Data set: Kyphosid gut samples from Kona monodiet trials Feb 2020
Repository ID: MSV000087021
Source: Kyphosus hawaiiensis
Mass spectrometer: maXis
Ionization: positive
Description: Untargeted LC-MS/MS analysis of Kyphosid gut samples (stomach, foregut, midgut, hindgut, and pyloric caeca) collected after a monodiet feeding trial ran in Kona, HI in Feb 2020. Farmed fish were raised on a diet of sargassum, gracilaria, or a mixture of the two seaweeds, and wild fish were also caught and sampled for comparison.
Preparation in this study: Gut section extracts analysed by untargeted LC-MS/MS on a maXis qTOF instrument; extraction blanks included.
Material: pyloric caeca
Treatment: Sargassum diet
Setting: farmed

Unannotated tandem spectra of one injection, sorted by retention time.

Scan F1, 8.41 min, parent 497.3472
(497.3472,100) (495.5753,4) (495.3235,4) (494.5643,8) (453.2433,4) (435.2336,6) (226.9531,4) (199.0574,5) (184.8892,5) (184.0742,19) (158.9652,9) (104.1078,4)

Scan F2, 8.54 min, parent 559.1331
(559.1296,100) (377.2126,9) (242.8516,5) (184.0748,5) (158.9602,5)

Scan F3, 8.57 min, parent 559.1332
(559.1305,100) (334.2382,4) (320.2254,4) (128.9513,3)

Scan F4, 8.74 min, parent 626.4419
(626.4427,16) (624.0387,26) (623.0331,100) (609.4402,5) (608.4291,8) (559.0211,4) (541.0078,11) (528.4833,4) (478.9878,6) (388.2496,21) (370.2406,10) (353.2145,5) (278.2094,12) (115.0850,4)

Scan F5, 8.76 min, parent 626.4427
(626.4383,14) (624.0318,26) (623.0320,100) (622.0259,4) (608.4310,6) (559.0267,4) (541.0119,12) (528.4764,6) (478.9958,6) (388.2501,11) (370.2397,13) (353.2135,5) (278.2119,9) (115.0874,4)

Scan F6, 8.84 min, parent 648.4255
(648.4259,100) (646.4393,3) (645.4200,1) (436.2096,3) (411.2384,4) (410.2349,15) (184.8910,3) (184.0715,5)

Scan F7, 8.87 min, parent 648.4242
(648.4252,100) (645.4376,1) (645.3943,1) (412.2306,2) (411.2367,4) (410.2345,13) (184.8895,2) (184.0743,4)

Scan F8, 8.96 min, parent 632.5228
(632.5234,100) (465.3181,9) (396.2153,6) (226.9540,5) (226.8783,5) (184.8885,7) (184.0764,5) (90.9748,6)

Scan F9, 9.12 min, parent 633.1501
(633.1499,100) (631.4323,5) (357.0644,3) (329.2505,3) (226.8785,3) (185.8882,3) (184.8912,4) (184.0758,3)

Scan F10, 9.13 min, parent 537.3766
(537.3751,100) (535.2711,9) (534.2570,12) (461.2723,4) (311.2969,7) (299.3078,4) (282.2818,6) (256.2653,9) (200.9566,3) (185.8853,4) (184.8867,4) (142.9385,4)

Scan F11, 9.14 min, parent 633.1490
(633.1506,100) (631.4133,3) (630.4411,2) (356.0707,2) (355.0727,2) (301.0552,3) (226.8750,2) (184.8913,2) (184.0744,4) (145.0510,2)

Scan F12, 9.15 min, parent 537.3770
(537.3779,100) (535.3553,8) (535.2599,10) (534.2632,9) (311.2932,11) (283.2689,6) (282.2794,10) (256.2609,5) (184.8932,13)

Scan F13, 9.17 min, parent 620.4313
(620.4301,35) (558.0154,33) (541.0092,10) (540.0067,100) (477.9897,29) (475.9948,22) (455.9856,16) (416.9581,5) (415.9739,13) (413.9769,12) (393.9722,17) (373.9638,6) (351.9609,8) (331.9556,9)

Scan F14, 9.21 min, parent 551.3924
(551.3909,100) (549.3010,5) (238.2595,4) (184.8919,4)

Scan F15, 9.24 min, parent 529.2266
(529.2225,100) (459.2484,5) (458.2485,9) (457.2352,8) (456.2318,23) (341.3089,5) (283.2693,6) (282.2784,5) (270.2812,5) (184.8884,16) (158.9648,9)

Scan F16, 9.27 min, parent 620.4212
(620.4283,45) (618.4147,7) (558.0200,39) (541.0040,7) (540.0071,100) (477.9894,31) (475.9951,22) (455.9880,21) (415.9731,14) (413.9788,11) (393.9711,22) (353.9562,6) (331.9534,10) (289.9443,8)

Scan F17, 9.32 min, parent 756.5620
(756.5607,100) (754.4920,6) (753.4917,11) (620.4294,14) (494.4959,7) (449.3295,5) (352.8017,4) (284.8193,8) (226.9518,4) (184.0741,44)

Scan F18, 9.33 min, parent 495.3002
(495.2998,100) (493.2319,4) (184.8900,15) (184.0725,7) (158.9682,3) (155.0114,10) (90.9763,5)

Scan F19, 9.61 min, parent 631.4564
(631.4549,100) (629.4938,17) (629.4372,6) (628.4950,29) (190.9032,5) (184.8903,7) (158.9637,8) (90.9788,6)

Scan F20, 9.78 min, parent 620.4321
(620.4322,99) (618.4236,7) (617.4379,8) (558.0164,35) (541.0060,13) (540.0077,100) (477.9903,45) (475.9954,21) (455.9878,17) (415.9731,12) (413.9783,13) (393.9691,17) (331.9564,9) (289.9466,9)

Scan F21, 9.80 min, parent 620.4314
(620.4291,100) (558.0158,31) (541.0107,13) (540.0068,90) (477.9905,32) (475.9930,16) (455.9878,14) (415.9744,12) (413.9809,9) (393.9702,18) (351.9609,6) (331.9520,6) (289.9459,6) (284.8141,6)

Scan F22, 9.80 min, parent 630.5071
(630.5038,100) (627.4579,4) (419.3369,3) (226.9517,4) (184.8903,8) (158.9643,4)

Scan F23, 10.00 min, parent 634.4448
(634.4443,100) (632.4915,4) (632.4233,12) (469.3288,7) (284.8154,9) (226.9505,6) (184.8886,5)

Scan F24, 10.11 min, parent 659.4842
(659.4854,100) (657.4840,8) (656.5054,6) (621.4362,6) (620.4258,11) (352.8024,7) (284.8148,19) (226.9521,9) (226.8759,5) (218.9226,5) (216.9228,9) (184.8906,5) (158.9651,8) (136.0615,5)

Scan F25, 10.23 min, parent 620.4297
(620.4292,100) (558.0151,10) (541.0146,3) (540.0068,31) (477.9903,14) (475.9932,5) (455.9832,4) (413.9780,7) (393.9730,8) (331.9530,6) (329.9576,3) (289.9449,4) (216.9234,4) (158.9651,4)

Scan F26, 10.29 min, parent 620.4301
(620.4297,100) (558.0154,8) (541.0092,2) (540.0067,31) (477.9896,12) (475.9919,6) (455.9906,6) (415.9749,4) (413.9784,3) (393.9686,6) (311.9452,3) (226.9515,3) (216.9230,3) (158.9639,4)

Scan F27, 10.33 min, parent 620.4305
(620.4300,100) (558.0167,9) (541.0105,4) (540.0073,28) (477.9886,10) (475.9950,7) (455.9877,5) (415.9722,6) (413.9819,5) (393.9677,4) (331.9545,3) (284.8150,4) (216.9227,6) (158.9658,4)

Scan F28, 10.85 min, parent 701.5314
(701.5314,100) (699.5906,8) (699.5276,22) (698.5412,22) (685.5272,7) (684.5332,11) (683.5185,32) (643.4970,8) (634.4450,20) (614.4504,7) (547.4391,7) (365.2102,8) (226.9538,16) (158.9639,9)

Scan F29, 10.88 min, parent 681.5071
(681.5074,100) (679.4994,4) (679.3779,2) (678.4525,2) (398.2405,4) (397.2365,11) (347.0955,2) (343.2187,2) (342.2103,6) (341.3087,3) (341.2095,26) (226.9520,5) (216.9230,2) (158.9635,4)

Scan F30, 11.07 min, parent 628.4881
(562.5090,6) (561.5043,41) (560.5020,100) (294.9414,3) (226.9531,29) (218.9229,7) (200.9524,4) (162.0508,3) (158.9648,34) (90.9761,15)

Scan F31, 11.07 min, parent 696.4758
(693.4633,5) (561.5036,35) (560.5009,96) (362.9312,6) (354.8921,7) (336.9322,5) (226.9533,100) (218.9210,12) (216.9246,14) (200.9487,8) (158.9658,41) (90.9771,20)

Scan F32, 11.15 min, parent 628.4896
(625.3059,8) (562.5083,10) (561.5021,55) (560.5021,100) (288.1537,7) (226.9518,68) (218.9211,10) (216.9236,11) (200.9533,16) (158.9635,53) (132.9876,7) (90.9754,13)

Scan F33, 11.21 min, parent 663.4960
(663.4947,49) (660.5889,3) (599.5167,4) (598.5196,9) (362.9236,7) (252.8743,6) (226.9524,100) (158.9646,40) (90.9760,21)

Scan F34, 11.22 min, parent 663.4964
(663.4930,18) (598.5257,5) (392.8891,4) (362.9268,6) (324.8960,3) (320.8669,4) (252.9670,3) (252.8795,4) (227.9549,4) (226.9524,100) (200.9525,5) (158.9648,48) (132.9850,6) (90.9757,14)

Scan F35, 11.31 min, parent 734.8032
(731.5616,2) (666.5131,3) (665.5148,10) (664.4919,2) (663.4842,2) (430.9134,8) (362.9275,18) (294.9398,5) (227.9564,3) (226.9525,100) (158.9651,28) (132.9893,2) (90.9765,10)

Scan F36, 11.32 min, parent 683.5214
(683.5209,100) (681.5392,11) (668.5318,6) (620.4313,10) (343.2257,16) (226.9527,33) (216.9227,6) (158.9641,25) (90.9771,17)

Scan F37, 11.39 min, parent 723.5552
(723.5526,100) (721.5028,3) (721.3839,3) (686.4366,26) (685.4355,63) (425.2683,5) (362.9251,3) (228.9567,3) (226.9526,41) (218.9204,4) (216.9247,15) (200.9554,4) (158.9640,8) (90.9760,6)

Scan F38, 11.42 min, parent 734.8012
(667.5118,3) (666.5175,8) (665.5126,25) (430.9169,3) (362.9269,10) (294.9378,4) (227.9572,5) (226.9519,100) (158.9646,27) (90.9764,8)

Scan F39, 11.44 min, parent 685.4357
(685.4352,100)

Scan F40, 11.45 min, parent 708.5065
(664.4558,34) (663.4536,69) (640.4948,33) (639.4981,93) (609.4019,12) (608.3953,44) (607.3933,97) (552.3307,46) (551.3305,100) (496.2708,19) (495.2665,82) (439.2081,14) (226.9525,19) (200.9535,50)

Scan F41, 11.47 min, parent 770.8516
(700.5601,2) (699.5566,4) (634.4396,8) (430.9154,11) (362.9262,26) (298.0267,3) (294.9400,5) (227.9586,4) (226.9521,100) (200.9522,2) (158.9643,14) (90.9757,5)

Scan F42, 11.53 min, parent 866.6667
(866.6671,100) (430.9121,7) (362.9263,7) (294.9394,3) (227.9551,1) (226.9522,38) (218.9193,1) (216.9299,1) (158.9643,6) (90.9772,3)

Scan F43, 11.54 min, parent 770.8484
(634.4457,6) (430.9161,13) (363.9354,3) (362.9259,19) (294.9424,5) (228.9565,2) (227.9560,3) (226.9521,100) (158.9644,16) (90.9762,6)

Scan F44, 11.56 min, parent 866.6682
(866.6686,100) (430.9143,6) (362.9261,9) (352.9024,1) (294.9387,3) (226.9525,28) (158.9651,4) (90.9758,1)

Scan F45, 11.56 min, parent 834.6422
(834.6425,100) (634.4483,3) (566.8877,2) (498.8983,5) (430.9144,23) (362.9279,28) (294.9383,6) (227.9563,5) (226.9525,74) (158.9661,12) (90.9763,2)

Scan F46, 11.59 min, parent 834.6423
(834.6439,100) (702.8574,3) (634.4437,2) (566.8862,3) (498.9061,5) (430.9153,27) (362.9266,34) (294.9412,10) (227.9561,2) (226.9527,99) (218.9181,3) (158.9648,14) (90.9756,6)

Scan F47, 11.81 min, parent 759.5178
(694.5435,3) (693.5320,15) (692.5296,61) (691.5276,100) (620.4250,4) (430.9197,3) (352.8983,3) (351.2285,4) (226.9536,26) (218.9241,3) (216.9237,9) (200.9544,3) (158.9651,9) (90.9769,3)

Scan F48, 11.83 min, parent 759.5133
(693.5345,13) (692.5303,54) (691.5267,100) (620.4278,2) (430.9139,3) (352.9001,3) (351.2312,3) (341.3090,2) (294.9377,2) (226.9522,18) (218.9206,2) (216.9250,4) (158.9654,4) (90.9761,4)

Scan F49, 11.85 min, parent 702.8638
(635.4515,2) (634.4473,7) (430.9162,6) (362.9274,16) (294.9402,5) (227.9558,2) (226.9524,100) (158.9643,20) (90.9767,4)

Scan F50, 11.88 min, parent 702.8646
(635.4460,3) (634.4441,6) (430.9146,5) (362.9272,17) (294.9382,5) (227.9560,3) (226.9522,100) (158.9648,23) (90.9765,5)

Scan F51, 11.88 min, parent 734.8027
(692.5116,2) (691.5167,4) (668.5328,5) (667.5284,7) (666.5186,4) (665.5130,6) (430.9140,10) (362.9260,14) (294.9387,7) (227.9594,2) (226.9521,100) (158.9642,28) (90.9763,9)

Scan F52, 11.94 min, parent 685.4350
(685.4369,100) (683.6456,5) (620.4325,21) (226.9544,30) (200.9530,6) (158.9645,25) (90.9771,8)

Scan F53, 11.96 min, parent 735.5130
(691.5085,3) (673.4941,2) (669.5336,12) (668.5292,38) (667.5260,100) (430.9119,6) (362.9257,8) (294.9386,6) (226.9518,72) (158.9647,19) (90.9771,7)

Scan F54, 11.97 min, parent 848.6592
(848.6577,100) (846.4355,1) (665.6198,2) (430.9129,1) (362.9285,2) (226.9522,8) (158.9647,2)

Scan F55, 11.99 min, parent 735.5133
(735.5173,2) (691.5068,3) (670.5349,2) (669.5278,9) (668.5297,40) (667.5261,86) (667.4279,2) (430.9114,4) (362.9263,18) (294.9416,5) (227.9630,3) (226.9522,100) (158.9653,22) (90.9769,13)

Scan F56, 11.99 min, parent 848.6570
(848.6579,100) (430.9085,1) (362.9275,1) (336.9288,1) (226.9513,4) (200.9509,2) (158.9633,1) (90.9758,1)

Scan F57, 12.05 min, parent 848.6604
(848.6599,100) (430.9119,1) (362.9268,1) (226.9532,3) (158.9634,1)

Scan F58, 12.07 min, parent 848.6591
(848.6572,100) (846.6440,1) (686.6133,1) (362.9265,1) (336.9291,1) (226.9515,2) (200.9550,1) (158.9640,1)

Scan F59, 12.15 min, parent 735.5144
(670.5317,2) (669.5336,12) (668.5300,46) (667.5283,100) (362.9261,4) (341.3058,3) (226.9524,27) (158.9655,7) (90.9755,3)

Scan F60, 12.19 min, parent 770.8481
(634.4401,2) (498.8995,3) (430.9134,12) (362.9268,25) (294.9391,6) (227.9565,3) (226.9523,100) (158.9642,15) (90.9772,4)

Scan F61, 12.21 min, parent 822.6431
(822.6417,100) (646.6190,2) (628.6102,5) (620.4205,2) (430.9154,4) (362.9253,4) (294.9405,2) (264.2692,9) (252.2673,2) (226.9525,20) (216.9252,2) (158.9641,7)

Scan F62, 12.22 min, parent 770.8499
(634.4501,4) (498.9000,3) (431.9146,2) (430.9134,17) (363.9287,3) (362.9273,28) (294.9391,6) (227.9567,3) (226.9518,100) (158.9641,21) (90.9761,4)

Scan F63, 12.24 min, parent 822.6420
(822.6438,100) (646.6098,4) (628.6115,3) (620.4363,1) (472.9079,2) (430.9093,3) (362.9276,5) (294.9407,2) (282.2805,2) (264.2726,9) (252.2690,4) (226.9531,19) (158.9632,3)

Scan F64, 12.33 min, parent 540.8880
(538.2534,5) (311.2979,14) (300.3063,6) (299.3048,5) (284.2843,8) (283.2861,19) (282.2807,39) (281.2941,6) (270.9769,6) (256.2639,9) (200.9524,100) (158.9640,7) (135.0045,13)
